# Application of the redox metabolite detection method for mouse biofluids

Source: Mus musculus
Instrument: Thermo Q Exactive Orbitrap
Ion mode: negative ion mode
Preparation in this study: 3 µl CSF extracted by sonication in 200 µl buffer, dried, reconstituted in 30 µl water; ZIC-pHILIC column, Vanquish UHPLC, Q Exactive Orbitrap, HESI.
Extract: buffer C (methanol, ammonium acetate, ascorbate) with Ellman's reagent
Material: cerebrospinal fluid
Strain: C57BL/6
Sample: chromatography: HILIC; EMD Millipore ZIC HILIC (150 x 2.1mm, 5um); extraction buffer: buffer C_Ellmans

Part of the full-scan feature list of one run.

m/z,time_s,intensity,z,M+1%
135.986,259,6.6e6,-,-
243.985,259,3.3e6,-,-
120.999,259,2.7e6,-,-
189.979,259,2.5e6,-,-
257.934,259,1.9e6,-,-
172.023,260,1.2e7,-,-
233.982,260,1.1e7,-,-
212.984,260,3.0e6,-,-
234.970,260,2.5e6,-,-
321.985,260,2.4e6,-,-
353.975,260,1.7e6,-,-
189.992,260,1.7e6,-,-
394.966,262,1.6e9,-,-
257.992,262,7.6e8,-,-
169.992,262,1.4e8,-,-
138.990,262,1.3e8,-,-
257.996,262,9.7e7,1,12
260.992,262,3.1e7,1,10
203.995,262,9.1e6,-,-
233.985,262,9.0e6,-,-
307.002,262,7.9e6,-,-
260.012,262,7.4e6,-,-
175.010,262,6.0e6,-,-
259.029,262,5.7e6,-,-
87.885,262,5.0e6,-,-
227.012,262,4.7e6,-,-
201.996,262,4.7e6,-,-
174.002,262,4.5e6,-,-
306.965,262,4.4e6,-,-
153.988,262,3.5e6,-,-
229.001,262,3.3e6,-,-
226.999,262,1.6e6,-,-
306.971,263,4.3e6,-,-
138.986,263,5.5e8,-,-
229.987,263,4.1e8,1,13
152.989,263,2.9e8,-,-
350.976,263,8.8e7,1,15
273.976,263,7.7e7,1,14
122.991,263,6.9e7,-,-
303.975,263,6.0e7,1,15
791.947,263,5.6e7,-,-
196.979,263,3.4e7,-,-
200.018,263,3.3e7,1,13
138.020,263,2.7e7,-,-
232.974,263,2.5e7,-,-
242.982,263,2.3e7,-,-
154.985,263,1.3e7,-,-
793.945,263,1.3e7,-,-
155.000,263,1.2e7,-,-
204.979,263,1.1e7,-,-
215.995,263,1.1e7,-,-
216.979,263,8.0e6,-,-
245.982,263,7.1e6,-,-
162.002,263,5.4e6,-,-
87.884,263,4.9e6,-,-
258.968,263,4.8e6,-,-
177.979,263,4.8e6,-,-
134.007,263,4.2e6,-,-
309.985,263,4.1e6,-,-
164.989,263,4.0e6,-,-
159.986,263,2.7e6,-,-
94.996,263,2.5e6,-,-
176.984,263,2.0e6,-,-
257.982,264,4.0e9,1,14
306.986,264,2.7e8,1,12
275.980,264,7.7e7,1,9
261.980,264,2.8e7,-,-
213.992,264,2.2e7,-,-
397.964,264,2.2e7,1,16
107.991,264,1.7e7,-,-
124.994,264,1.1e7,-,-
214.987,264,4.0e6,-,-
168.984,264,3.8e6,-,-
226.009,264,3.4e6,-,-
123.999,264,2.7e6,-,-
87.996,264,1.9e6,-,-
234.986,264,1.7e6,-,-
87.996,264,1.7e6,-,-
153.997,266,1.7e8,-,-
197.987,266,1.4e8,1,8
140.982,266,2.3e7,-,-
170.995,266,1.1e7,-,-
155.993,266,7.8e6,-,-
217.987,266,7.8e6,-,-
171.015,266,6.5e6,-,-
123.994,266,4.8e6,-,-
225.997,266,4.7e6,-,-
185.969,266,3.7e6,-,-
184.023,266,3.6e6,-,-
124.987,266,3.5e6,-,-
301.012,266,2.9e6,-,-
277.995,266,2.7e6,-,-
82.996,266,2.4e6,-,-
173.007,266,2.2e6,-,-
261.511,267,1.6e6,-,-
139.990,267,3.3e7,1,8
308.982,267,2.3e7,-,-
171.988,267,7.5e6,-,-
106.996,267,3.7e6,-,-
212.018,267,3.6e6,-,-
398.956,267,3.5e6,-,-
138.980,267,3.1e6,-,-
98.743,267,3.1e6,-,-
200.013,267,3.0e6,-,-
229.016,267,2.9e6,-,-
229.999,267,2.6e6,-,-
321.985,267,2.5e6,-,-
794.939,267,2.5e6,-,-
188.984,267,2.1e6,-,-
233.977,267,1.6e6,-,-
262.977,267,1.5e6,-,-
395.969,269,2.6e8,-,-
396.961,269,1.3e8,-,-
381.982,269,2.1e6,-,-
261.519,269,1.9e6,-,-
110.991,269,5.1e7,1,7
230.982,269,1.1e7,-,-
244.973,269,8.7e6,-,-
275.972,269,7.9e6,-,-
151.981,269,5.0e6,-,-
228.979,269,4.8e6,-,-
201.002,269,4.6e6,-,-
228.008,269,2.8e6,-,-
197.481,269,2.5e6,-,-
228.997,269,2.4e6,-,-
214.996,269,2.3e6,-,-
235.977,269,1.3e6,-,-
154.963,270,2.3e6,-,-
231.996,270,1.4e6,-,-
139.023,270,1.4e6,-,-
229.975,272,1.8e6,-,-
159.985,272,1.2e6,-,-
291.974,273,1.6e6,-,-
382.965,275,2.8e6,-,-
167.005,275,1.2e6,-,-
259.018,276,2.5e6,-,-
219.176,276,1.6e6,-,-
350.009,277,2.1e6,-,-
257.970,279,4.3e6,-,-
184.961,279,2.5e6,-,-
395.008,279,1.3e6,-,-
94.981,284,3.3e6,-,-
228.013,286,3.7e7,1,13
255.234,286,2.1e6,-,-
281.249,288,1.3e6,-,-
170.020,288,1.2e6,-,-
272.003,289,1.5e7,1,15
269.040,289,2.9e6,-,-
230.009,289,1.6e6,-,-
275.014,291,2.5e7,1,13
362.994,291,2.3e7,-,-
198.015,291,1.0e7,1,13
758.972,291,5.2e6,-,-
153.993,294,1.6e6,-,-
257.993,295,3.1e6,-,-
394.988,295,3.0e6,-,-
139.990,295,2.7e6,-,-
394.932,295,1.2e6,-,-
363.998,298,3.6e6,-,-
394.946,298,3.1e6,-,-
245.016,298,2.7e6,1,12
257.972,298,2.7e6,-,-
395.002,298,1.8e6,1,17
759.975,298,1.8e6,-,-
138.987,300,4.5e7,1,6
122.992,300,5.4e6,-,-
138.020,300,3.2e6,-,-
790.947,301,5.0e7,1,34
153.998,301,4.1e7,1,7
426.940,301,9.5e6,1,17
394.941,301,4.3e6,-,-
148.995,301,2.6e6,-,-
276.990,301,2.5e6,-,-
257.997,301,2.4e6,1,13
812.926,301,2.1e6,1,42
394.933,301,2.0e6,-,-
87.886,301,1.7e6,-,-
321.987,301,1.6e6,-,-
135.971,301,1.5e6,-,-
395.011,301,1.3e6,-,-
257.964,301,1.3e6,-,-
87.884,301,1.2e6,-,-
394.918,301,1.2e6,-,-
110.991,303,6.4e6,-,-
89.025,304,1.8e6,-,-
153.993,309,1.7e6,-,-
257.994,309,1.3e6,-,-
94.981,310,3.0e6,-,-
94.981,314,2.9e6,-,-
129.020,316,2.3e6,1,7
793.944,316,1.6e6,-,-
89.025,319,1.8e7,-,-
394.988,326,3.5e6,-,-
129.020,326,2.8e6,-,-
257.994,326,2.4e6,-,-
394.933,326,1.5e6,-,-
426.938,329,5.7e6,1,18
394.993,329,2.2e6,-,-
394.945,329,2.1e6,-,-
276.988,329,1.4e6,-,-
257.996,329,1.1e6,-,-
129.020,332,3.1e6,-,-
426.940,335,7.6e6,1,14
110.991,335,1.7e6,-,-
394.988,335,1.3e6,-,-
135.971,337,1.1e6,-,-
89.025,338,1.7e7,-,-
129.020,341,3.0e6,-,-
187.043,341,1.4e6,-,-
426.939,351,5.5e6,1,15
129.020,353,5.3e6,-,-
191.020,353,3.4e6,-,-
274.001,354,1.1e6,1,16
396.969,357,1.5e7,-,-
89.026,357,5.6e6,1,4
138.989,357,5.4e6,-,-
229.992,357,4.0e6,1,11
111.010,357,1.4e6,-,-
99.010,357,1.1e6,-,-
259.984,358,3.7e6,1,12
394.967,359,1.5e8,-,-
257.983,359,2.7e7,-,-
396.961,359,1.2e7,-,-
426.939,359,3.5e6,-,-
259.978,359,2.3e6,-,-
233.031,359,1.7e6,-,-
391.035,359,1.6e6,-,-
274.001,359,1.1e6,-,-
395.976,360,3.0e7,-,-
394.975,362,1.7e8,-,-
257.988,362,2.9e7,1,13
306.994,362,1.4e7,1,11
153.999,362,1.1e7,-,-
790.960,362,1.0e7,1,31
197.991,362,6.7e6,-,-
138.989,362,3.6e6,-,-
426.949,362,3.6e6,1,18
152.992,362,2.7e6,-,-
169.995,362,2.3e6,-,-
397.974,362,2.2e6,-,-
260.999,362,1.3e6,1,13
85.032,362,1.1e6,-,-
112.991,363,1.3e6,-,-
219.181,363,1.2e6,-,-
85.030,369,1.4e6,1,6
347.028,369,1.1e6,1,14
129.021,371,1.2e7,-,-
190.037,371,2.3e6,-,-
173.011,372,6.2e6,1,7
233.031,372,3.1e6,1,9
111.010,372,2.3e6,1,6
142.999,372,2.2e6,-,-
99.010,372,2.0e6,1,6
391.035,373,3.2e6,-,-
394.967,374,1.4e8,1,17
257.982,374,1.6e7,1,14
306.986,374,1.1e7,1,11
790.945,374,6.4e6,1,35
426.939,374,2.8e6,1,15
229.987,374,1.5e6,1,10
112.989,374,1.5e6,-,-
135.972,374,1.4e6,-,-
364.993,378,5.4e7,1,15
321.003,378,1.5e6,1,14
274.002,378,8.2e6,1,13
230.012,378,2.4e6,1,14
128.036,378,2.3e6,1,7
124.000,378,1.7e6,1,6
378.991,378,1.6e6,1,18
291.010,378,1.3e6,1,20
89.025,378,1.2e6,-,-
111.009,379,2.1e6,-,-
191.021,381,9.2e6,-,-
147.031,381,3.5e6,-,-
126.906,381,1.7e6,-,-
394.968,382,1.1e8,1,17
257.983,382,2.1e7,1,13
306.988,382,9.5e6,1,12
426.940,382,3.3e6,1,15
229.988,382,2.0e6,-,-
99.009,382,1.5e6,-,-
85.030,382,1.3e6,1,7
383.049,384,1.1e6,1,13
94.981,385,2.7e6,-,-
255.234,385,1.4e6,-,-
89.025,385,1.2e6,1,4
124.992,387,1.4e7,1,2
317.021,387,1.6e6,1,8
394.968,388,1.6e8,1,17
257.983,388,4.7e7,1,13
306.988,388,1.3e7,1,13
138.987,388,6.3e6,1,5
790.947,388,5.9e6,1,33
152.990,388,4.8e6,1,10
229.988,388,4.2e6,1,12
520.967,388,4.1e6,1,21
169.993,388,3.3e6,-,-
426.940,388,2.6e6,1,16
350.978,388,1.6e6,1,11
260.995,388,1.3e6,1,15
172.026,388,1.2e6,1,6
129.020,394,8.5e6,-,-
94.981,394,3.0e6,-,-
394.966,396,1.0e8,1,16
257.982,396,2.6e7,1,14
306.986,396,8.3e6,1,13
138.986,396,3.4e6,-,-
229.987,396,2.4e6,1,11
89.025,399,1.2e6,-,-
94.981,402,3.0e6,-,-
394.966,411,8.8e7,1,16
257.982,411,1.8e7,1,13
306.986,411,7.8e6,1,11
426.938,411,1.9e6,1,16
229.987,411,1.7e6,-,-
333.021,412,1.6e6,1,17
394.968,417,5.1e8,1,16
257.983,417,2.0e8,1,13
306.988,417,4.6e7,1,13
790.947,417,3.4e7,1,34
153.998,417,3.2e7,1,7
138.987,417,2.5e7,-,-
229.988,417,2.0e7,1,13
152.990,417,1.7e7,-,-
197.988,417,1.7e7,1,8
169.993,417,1.2e7,-,-
426.940,417,7.1e6,1,17
350.978,417,5.5e6,1,15
260.995,417,4.1e6,1,9
273.978,417,3.9e6,1,15
275.981,417,3.9e6,-,-
110.992,417,3.3e6,-,-
122.992,417,3.2e6,-,-
303.977,417,3.1e6,-,-
138.021,417,1.9e6,1,5
196.980,417,1.8e6,-,-
276.990,417,1.8e6,-,-
178.993,417,1.6e6,-,-
364.994,417,1.6e6,1,23
261.982,417,1.6e6,-,-
321.988,417,1.5e6,-,-
184.962,417,1.5e6,-,-
228.014,417,1.2e6,-,-
409.046,417,1.2e6,1,5
135.972,417,1.2e6,-,-
232.975,417,1.2e6,-,-
107.992,417,1.1e6,-,-
94.981,423,2.9e6,-,-
394.968,426,7.2e7,1,16
257.983,426,1.1e7,1,13
306.988,426,6.2e6,1,12
790.947,426,2.7e6,1,31
138.987,426,1.4e6,-,-
197.987,436,1.1e7,-,-
94.981,439,2.9e6,-,-
105.019,441,4.8e6,1,4
394.966,442,1.3e8,1,17
257.982,442,4.8e7,1,13
306.986,442,1.1e7,1,12
138.986,442,6.7e6,-,-
152.989,442,6.5e6,1,5
790.944,442,5.3e6,1,33
229.987,442,4.9e6,1,13
169.992,442,3.8e6,-,-
426.938,442,2.3e6,1,16
350.976,442,1.7e6,1,15
110.991,442,1.2e6,-,-
122.991,442,1.2e6,-,-
257.982,445,1.7e7,1,13
94.981,445,3.1e6,-,-
229.987,445,1.5e6,-,-
365.994,447,1.1e7,1,15
394.966,448,7.2e7,1,16
257.982,448,1.1e7,1,12
306.986,448,5.6e6,1,13
790.943,448,2.7e6,1,36
426.938,448,1.4e6,1,16
130.015,464,1.6e6,1,4
270.946,465,1.7e6,1,6
394.966,471,2.9e7,1,17
257.982,471,2.4e6,1,13
306.986,471,2.3e6,1,12
142.999,473,1.6e6,1,5
173.010,474,6.1e6,1,7
99.009,474,1.2e6,-,-
103.004,477,1.2e6,1,4
226.997,479,1.1e7,1,7
163.025,479,4.5e6,1,5
129.020,479,3.2e6,-,-
142.999,479,1.4e6,-,-
335.044,480,1.4e6,1,11
307.049,480,1.3e6,1,9
96.970,480,1.3e6,-,-
309.065,482,1.5e6,1,11
165.041,483,8.5e6,1,5
279.054,485,4.5e6,1,9
135.030,486,2.2e7,1,4
546.959,488,1.7e6,1,25
278.058,488,1.2e6,1,15
145.015,494,3.1e7,1,6
